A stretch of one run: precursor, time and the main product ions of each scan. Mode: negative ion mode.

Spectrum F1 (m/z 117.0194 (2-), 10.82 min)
m/z (Th)	INTENSITY [%]
73.0292	100.0
117.0194	34.5
99.0088	9.7

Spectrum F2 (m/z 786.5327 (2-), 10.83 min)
m/z (Th)	INTENSITY [%]
281.2487	100.0
152.9960	76.9
283.2643	65.4
78.9588	41.9
279.2331	21.6
96.9696	6.5
417.2414	2.6
419.2576	2.2
255.2330	2.0

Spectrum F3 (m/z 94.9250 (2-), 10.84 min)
m/z (Th)	INTENSITY [%]
94.9251	100.0
79.9571	28.1
76.9697	3.3
67.0297	0.6

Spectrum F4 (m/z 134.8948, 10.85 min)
m/z (Th)	INTENSITY [%]
134.8948	100.0
99.9258	1.2

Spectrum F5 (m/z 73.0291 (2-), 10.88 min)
m/z (Th)	INTENSITY [%]
73.0292	100.0
55.0184	2.2

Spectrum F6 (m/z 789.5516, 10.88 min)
m/z (Th)	INTENSITY [%]
283.2644	100.0
152.9960	86.9
284.2678	73.4
78.9588	51.3
281.2487	34.7
282.2521	23.9
96.9696	8.8
153.9993	7.1
420.2608	3.2
419.2573	3.0
437.2679	2.5
171.0066	2.4
438.2712	2.4

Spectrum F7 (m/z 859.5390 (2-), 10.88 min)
m/z (Th)	INTENSITY [%]
241.0121	100.0
281.2487	100.0
279.2331	97.6
255.2331	58.0
305.2489	52.4
152.9960	51.0
78.9588	42.6
223.0015	23.0
96.9696	12.5
259.0225	11.4
297.0383	10.8
283.2644	7.0
277.2176	5.9
315.0491	5.6
417.2416	4.9
256.2365	4.5
391.2263	3.2
579.2958	3.1
859.5397	2.7
304.2368	2.6
303.2325	2.3
553.2775	2.3

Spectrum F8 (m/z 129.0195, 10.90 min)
m/z (Th)	INTENSITY [%]
85.0293	100.0
129.0195	11.8

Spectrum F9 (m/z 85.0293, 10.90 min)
m/z (Th)	INTENSITY [%]
85.0293	100.0

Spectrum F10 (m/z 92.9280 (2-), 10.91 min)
m/z (Th)	INTENSITY [%]
92.9280	100.0
93.0346	17.7

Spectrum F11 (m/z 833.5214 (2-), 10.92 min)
m/z (Th)	INTENSITY [%]
281.2487	100.0
253.2174	98.8
241.0121	80.7
152.9960	40.3
78.9588	31.5
279.2330	31.1
255.2331	27.5
223.0015	18.2
96.9696	9.3
259.0224	8.2
297.0384	8.0
417.2416	4.9
315.0489	4.2
579.2949	3.5
833.5211	2.6

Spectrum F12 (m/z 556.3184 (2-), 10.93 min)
m/z (Th)	INTENSITY [%]
281.2487	100.0
224.0695	11.6
78.9588	3.0
506.3254	2.1
242.0800	2.1

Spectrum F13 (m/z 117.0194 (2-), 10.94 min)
m/z (Th)	INTENSITY [%]
73.0291	100.0
117.0194	36.1
99.0088	9.6

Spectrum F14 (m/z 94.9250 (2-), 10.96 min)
m/z (Th)	INTENSITY [%]
94.9251	100.0
79.9571	39.2
76.9697	2.3

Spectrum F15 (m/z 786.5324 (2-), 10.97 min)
m/z (Th)	INTENSITY [%]
281.2487	100.0
152.9960	77.4
283.2643	70.1
78.9588	43.7
279.2330	21.9
96.9696	7.0
417.2411	2.8
419.2571	2.1

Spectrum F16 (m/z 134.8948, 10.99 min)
m/z (Th)	INTENSITY [%]
134.8948	100.0
99.9258	1.1

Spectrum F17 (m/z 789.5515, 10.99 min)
m/z (Th)	INTENSITY [%]
283.2644	100.0
152.9960	87.6
284.2677	70.6
78.9588	49.5
281.2487	35.3
282.2521	25.2
96.9696	8.6
153.9993	6.2
420.2605	3.4
419.2572	3.1
438.2711	2.6
437.2669	2.3
171.0066	2.0

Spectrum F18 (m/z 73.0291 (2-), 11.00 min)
m/z (Th)	INTENSITY [%]
73.0291	100.0
55.0183	1.9

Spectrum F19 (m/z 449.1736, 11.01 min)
m/z (Th)	INTENSITY [%]
152.9960	100.0
253.2174	41.7
311.1729	26.3
218.7682	23.8
157.1257	21.8
281.2488	21.4
60.9966	16.8
53.9652	15.8

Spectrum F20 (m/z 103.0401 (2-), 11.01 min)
m/z (Th)	INTENSITY [%]
103.0401	100.0
57.0340	61.7
59.0133	53.5
85.0294	8.7
73.0291	3.8
101.0244	3.4

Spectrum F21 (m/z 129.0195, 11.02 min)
m/z (Th)	INTENSITY [%]
85.0293	100.0
129.0195	10.5

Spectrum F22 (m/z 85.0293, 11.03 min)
m/z (Th)	INTENSITY [%]
85.0293	100.0

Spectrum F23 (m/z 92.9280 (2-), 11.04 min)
m/z (Th)	INTENSITY [%]
92.9280	100.0
93.0346	15.7
91.6345	1.2
91.6315	0.9

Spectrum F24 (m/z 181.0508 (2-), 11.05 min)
m/z (Th)	INTENSITY [%]
163.0403	100.0
181.0509	76.2
135.0453	73.9
119.0503	37.4
72.9928	20.8
137.9947	4.4
93.0345	2.0

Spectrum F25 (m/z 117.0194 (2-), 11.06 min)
m/z (Th)	INTENSITY [%]
73.0291	100.0
117.0194	34.7
99.0088	9.9

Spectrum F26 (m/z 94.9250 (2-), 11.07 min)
m/z (Th)	INTENSITY [%]
94.9250	100.0
79.9571	41.1
76.9697	1.4

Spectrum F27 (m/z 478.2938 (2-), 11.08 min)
m/z (Th)	INTENSITY [%]
281.2487	100.0
196.0382	12.0
78.9587	4.5
140.0120	4.0
253.2175	2.8
214.0488	2.2

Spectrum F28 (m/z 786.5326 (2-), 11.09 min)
m/z (Th)	INTENSITY [%]
281.2487	100.0
152.9960	80.1
283.2644	71.2
78.9588	43.8
279.2330	24.1
96.9696	6.9
419.2573	3.1
417.2415	3.0
435.2519	2.2
255.2329	2.1

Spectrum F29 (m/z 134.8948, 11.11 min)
m/z (Th)	INTENSITY [%]
134.8948	100.0
99.9257	1.2

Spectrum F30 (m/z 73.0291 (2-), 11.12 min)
m/z (Th)	INTENSITY [%]
73.0291	100.0
55.0183	1.6

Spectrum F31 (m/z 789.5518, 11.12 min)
m/z (Th)	INTENSITY [%]
283.2644	100.0
152.9960	85.3
284.2677	73.0
78.9588	51.6
281.2487	32.2
282.2521	25.2
96.9696	8.4
153.9993	6.8
419.2570	3.7
420.2606	3.1
437.2677	2.9

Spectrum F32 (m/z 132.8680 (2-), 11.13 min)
m/z (Th)	INTENSITY [%]
132.8680	100.0
115.0038	1.2
75.0083	0.9

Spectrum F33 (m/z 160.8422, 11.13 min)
m/z (Th)	INTENSITY [%]
160.8423	100.0
59.0133	4.6
116.9285	2.2
99.0450	0.6
79.9571	0.6

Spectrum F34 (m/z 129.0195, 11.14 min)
m/z (Th)	INTENSITY [%]
85.0293	100.0
129.0195	10.4

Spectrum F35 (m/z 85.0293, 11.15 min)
m/z (Th)	INTENSITY [%]
85.0294	100.0

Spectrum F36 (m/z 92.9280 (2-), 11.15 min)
m/z (Th)	INTENSITY [%]
92.9280	100.0
93.0346	12.0

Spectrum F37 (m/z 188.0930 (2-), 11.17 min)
m/z (Th)	INTENSITY [%]
188.0930	100.0
144.1032	30.2
116.0718	20.5
100.0768	8.3
126.0924	4.1
71.0134	0.8
73.0290	0.7
170.0825	0.7

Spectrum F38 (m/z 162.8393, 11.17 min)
m/z (Th)	INTENSITY [%]
162.8390	100.0
119.0503	5.0

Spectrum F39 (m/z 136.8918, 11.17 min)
m/z (Th)	INTENSITY [%]
136.8919	100.0
93.0346	2.3
79.9572	1.5
99.9257	0.5

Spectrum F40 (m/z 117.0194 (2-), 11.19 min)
m/z (Th)	INTENSITY [%]
73.0291	100.0
117.0194	36.9
99.0088	10.7

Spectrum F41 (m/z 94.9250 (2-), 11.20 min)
m/z (Th)	INTENSITY [%]
94.9251	100.0
79.9571	29.4
76.9698	2.0
91.6329	1.8

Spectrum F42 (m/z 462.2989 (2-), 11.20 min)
m/z (Th)	INTENSITY [%]
196.0382	100.0
78.9588	77.5
140.0120	71.7
265.2537	50.1
462.2993	47.2
401.2466	11.0
152.9960	7.0
122.0014	2.6

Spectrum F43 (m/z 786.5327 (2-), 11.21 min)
m/z (Th)	INTENSITY [%]
281.2487	100.0
152.9960	76.4
283.2644	71.0
78.9588	41.4
279.2331	21.8
96.9696	6.7
417.2416	3.0
91.6330	2.4
419.2572	2.3
435.2514	2.0

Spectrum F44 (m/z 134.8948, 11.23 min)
m/z (Th)	INTENSITY [%]
134.8948	100.0
99.9258	1.4

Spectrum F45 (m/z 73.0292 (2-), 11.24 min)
m/z (Th)	INTENSITY [%]
73.0292	100.0
55.0183	1.2

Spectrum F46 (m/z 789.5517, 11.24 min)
m/z (Th)	INTENSITY [%]
283.2644	100.0
152.9960	84.1
284.2678	72.6
78.9588	52.5
281.2488	32.8
282.2521	25.8
96.9696	7.5
153.9993	6.8
420.2605	3.7
419.2570	3.0
438.2718	2.7
437.2679	2.7

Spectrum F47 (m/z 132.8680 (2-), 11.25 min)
m/z (Th)	INTENSITY [%]
132.8680	100.0
115.0038	0.9
91.6317	0.8
91.6347	0.6

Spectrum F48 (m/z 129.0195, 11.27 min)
m/z (Th)	INTENSITY [%]
85.0293	100.0
129.0195	10.3

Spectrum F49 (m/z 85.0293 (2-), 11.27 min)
m/z (Th)	INTENSITY [%]
85.0294	100.0
70.1097	0.5

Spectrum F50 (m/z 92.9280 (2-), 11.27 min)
m/z (Th)	INTENSITY [%]
92.9280	100.0
93.0346	12.5

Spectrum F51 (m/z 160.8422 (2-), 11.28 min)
m/z (Th)	INTENSITY [%]
160.8423	100.0
91.6337	2.1
116.9286	1.8
99.0451	1.0
59.0132	0.6
57.0340	0.5

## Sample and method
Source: Mus musculus
Instrument: Thermo Exactive Plus Orbitrap
Sample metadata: method: HILIC, negative mode; genotype: wild type; material: bone marrow-derived macrophages; treatment: LPS; time: 9 h; chromatography: HILIC; XBridge BEH Amide (150 x 2.1mm, 2.5um)
Data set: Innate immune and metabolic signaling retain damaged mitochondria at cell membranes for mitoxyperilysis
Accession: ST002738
